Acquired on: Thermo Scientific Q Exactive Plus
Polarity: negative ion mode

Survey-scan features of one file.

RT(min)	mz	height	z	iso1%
4.52	394.056	1.2e5	1	14
4.53	271.070	2.4e5	1	13
4.53	116.051	1.1e5	-	-
4.53	349.013	1.1e5	1	13
4.53	429.154	9.9e4	1	31
4.54	407.172	6.1e5	1	23
4.54	112.986	5.5e5	-	-
4.54	323.135	2.8e5	1	13
4.54	249.088	1.6e5	1	15
4.56	330.167	4.0e5	1	15
4.56	290.088	9.1e4	-	-
4.57	243.045	2.5e5	1	11
4.57	236.057	9.8e4	1	12
4.58	227.140	1.0e6	1	12
4.58	451.125	1.4e5	1	26
4.60	235.109	1.3e5	1	12
4.60	302.136	1.0e5	1	12
4.61	285.062	1.4e5	1	13
4.62	319.097	1.7e5	-	-
4.62	265.120	9.9e4	1	13
4.64	265.093	5.0e5	1	10
4.64	336.121	2.1e5	1	15
4.64	389.073	1.2e5	1	19
4.64	437.168	1.0e5	1	20
4.64	376.119	2.0e5	1	18
4.64	243.051	9.2e4	-	-
4.65	484.205	2.5e5	1	21
4.65	258.045	9.4e4	-	-
4.69	324.023	1.6e5	1	11
4.69	360.142	1.1e5	1	15
4.70	399.039	5.3e5	1	18
4.72	259.130	8.1e5	1	12
4.74	408.076	6.9e5	1	18
4.74	227.104	5.8e5	1	11
4.75	513.234	1.3e5	1	24
4.75	370.060	1.2e5	1	20
4.75	315.066	1.1e5	1	14
4.75	388.173	9.8e4	-	-
4.76	190.055	4.8e5	1	8
4.76	222.077	1.3e5	1	11
4.76	481.084	9.7e4	1	19
4.76	452.215	1.2e5	1	21
4.77	112.986	5.3e5	-	-
4.77	342.095	1.9e5	1	11
4.77	559.205	1.8e5	1	33
4.77	451.140	1.4e5	1	22
4.77	301.081	1.2e5	1	17
4.77	164.072	1.1e5	-	-
4.78	436.169	5.6e5	1	16
4.78	614.279	1.2e5	1	30
4.80	391.209	9.1e4	1	22
4.81	399.100	2.2e5	1	15
4.83	229.156	7.8e5	1	11
4.83	640.131	1.4e5	1	36
4.83	358.199	1.3e5	1	18
4.88	189.077	1.7e5	1	10
4.88	360.142	1.3e5	-	-
4.89	188.036	1.3e5	-	-
4.89	411.127	2.1e5	1	14
4.90	385.024	1.7e5	1	16
4.91	368.062	4.9e5	1	17
4.91	546.242	1.7e5	1	25
4.91	541.229	1.2e5	1	33
4.93	372.214	1.8e5	1	15
4.93	407.157	1.3e5	1	21
4.94	216.088	4.5e5	1	8
4.94	356.110	3.7e5	1	15
4.94	587.236	3.0e5	1	29
4.94	315.096	2.1e5	1	13
4.94	394.126	1.8e5	1	17
4.94	109.029	1.5e5	-	-
4.94	202.997	1.4e5	2	21
4.95	443.192	7.4e5	1	23
4.95	630.347	4.7e5	1	34
4.95	431.215	4.5e5	1	17
4.95	506.188	1.0e5	1	21
4.96	241.108	6.3e5	1	13
4.96	248.060	4.3e5	1	8
4.96	304.104	2.1e5	1	12
4.97	303.063	3.7e5	1	14
4.98	387.094	1.4e5	1	18
4.99	129.056	3.3e5	1	7
5.00	350.136	9.6e4	1	18
5.01	387.040	1.0e5	1	19
5.02	280.083	1.4e5	1	16
5.02	449.118	9.4e4	1	20
5.03	225.077	1.5e5	1	11
5.03	298.141	9.5e4	1	15
5.03	425.193	2.2e5	1	23
5.03	418.158	1.3e5	-	-
5.03	261.008	9.2e4	-	-
5.04	380.147	1.4e5	1	19
5.05	344.219	1.4e5	1	18
5.05	374.157	1.3e5	1	13
5.06	370.078	5.4e5	1	15
5.06	353.088	1.2e5	1	13
5.07	344.183	2.7e5	1	14
5.07	347.078	1.1e5	1	21
5.07	303.051	9.1e4	1	17
5.09	577.135	7.6e5	1	33
5.10	484.205	4.3e5	1	22
5.10	340.119	1.9e5	1	12
5.10	277.123	1.6e5	1	12
5.10	403.173	1.4e5	1	20
5.10	356.147	1.0e5	1	15
5.10	481.158	1.5e5	1	21
5.10	245.060	1.3e5	-	-
5.12	137.025	6.3e5	1	8
5.12	161.082	4.1e5	-	-
5.13	93.035	1.8e5	1	6
5.13	297.062	3.9e5	1	14
5.13	263.140	1.4e5	1	17
5.13	196.062	1.3e5	1	8
5.15	284.126	3.7e5	1	12
5.15	293.124	3.7e5	1	12
5.15	202.072	1.3e5	1	11
5.15	128.018	9.2e4	-	-
5.16	213.077	2.6e5	1	12
5.16	153.019	2.3e5	1	7
5.17	245.013	9.9e4	-	-
5.19	422.158	9.4e4	1	21
5.20	252.088	1.3e5	1	12
5.20	433.137	1.0e5	1	24
5.21	408.142	1.1e5	-	-
5.22	363.073	2.4e5	1	18
5.23	323.135	9.8e5	1	14
5.23	444.210	2.0e5	1	21
5.23	258.044	1.7e5	1	10
5.24	309.119	5.3e5	1	13
5.25	344.183	2.2e5	1	17
5.25	405.177	1.4e5	1	21
5.26	484.205	3.5e5	1	21
5.27	352.068	6.6e5	1	16
5.27	335.078	4.7e5	1	16
5.27	349.078	1.8e5	1	14
5.27	292.083	1.1e5	1	18
5.28	183.030	1.4e5	-	-
5.29	243.172	1.2e6	1	12
5.29	259.073	5.3e5	1	14
5.29	418.158	1.3e5	1	18
5.31	432.152	1.2e5	1	22
5.32	261.088	1.0e6	1	13
5.32	358.199	1.3e5	-	-
5.32	417.104	1.2e5	1	14
5.33	319.083	2.0e5	1	18
5.33	365.088	1.6e5	1	17
5.33	285.044	1.2e5	1	15
5.34	206.046	2.0e5	-	-
5.34	267.099	1.4e5	1	14
5.36	286.178	1.9e5	1	14
5.36	260.104	1.3e5	1	13
5.36	567.277	4.2e5	1	25
5.37	407.157	2.7e5	1	20
5.37	376.188	2.0e5	1	22
5.38	343.199	1.3e5	-	-
5.39	165.019	4.6e5	-	-
5.39	188.093	2.4e5	1	11
5.39	388.119	1.0e5	1	19
5.42	293.151	1.3e5	1	17
5.43	215.083	1.9e5	1	12
5.43	554.283	1.3e5	1	28
5.43	316.188	1.4e5	1	14
5.44	577.135	3.2e5	1	33
5.44	300.193	1.1e5	1	18
5.45	337.039	1.6e5	1	16
5.45	370.162	1.1e5	1	18
5.46	357.215	1.1e5	1	18
5.47	405.224	3.2e5	1	19
5.48	293.125	4.2e5	1	12
5.48	310.094	9.1e4	-	-
5.49	129.056	4.1e5	1	6
5.50	342.131	9.9e4	-	-
5.50	457.135	9.4e4	1	20
5.51	173.093	1.2e5	-	-
5.52	130.087	3.3e5	1	6
5.52	298.141	1.6e5	1	14
5.52	252.088	1.2e5	1	13
5.53	387.166	4.6e5	1	21
5.53	399.189	4.4e5	1	18
5.53	399.039	3.3e5	1	18
5.53	425.143	1.0e5	1	19
5.54	450.162	1.2e5	1	19
5.54	332.126	1.1e5	-	-
5.55	394.199	1.3e5	1	21
5.56	259.073	6.9e5	1	13
5.56	263.140	2.5e5	1	17
5.57	369.029	1.1e6	1	16
5.57	318.110	9.5e5	1	16
5.57	655.345	1.6e5	1	32
5.58	343.199	2.5e5	-	-
5.59	366.047	4.2e5	1	16
5.59	159.066	4.1e5	1	8
5.59	385.024	1.9e5	1	17
5.59	253.120	1.8e5	1	13
5.59	243.172	1.0e6	1	11
5.59	331.131	3.6e5	1	16
5.59	178.051	3.2e5	-	-
5.59	327.073	2.5e5	1	13
5.59	523.094	1.9e5	1	24
5.61	337.093	4.1e5	1	19
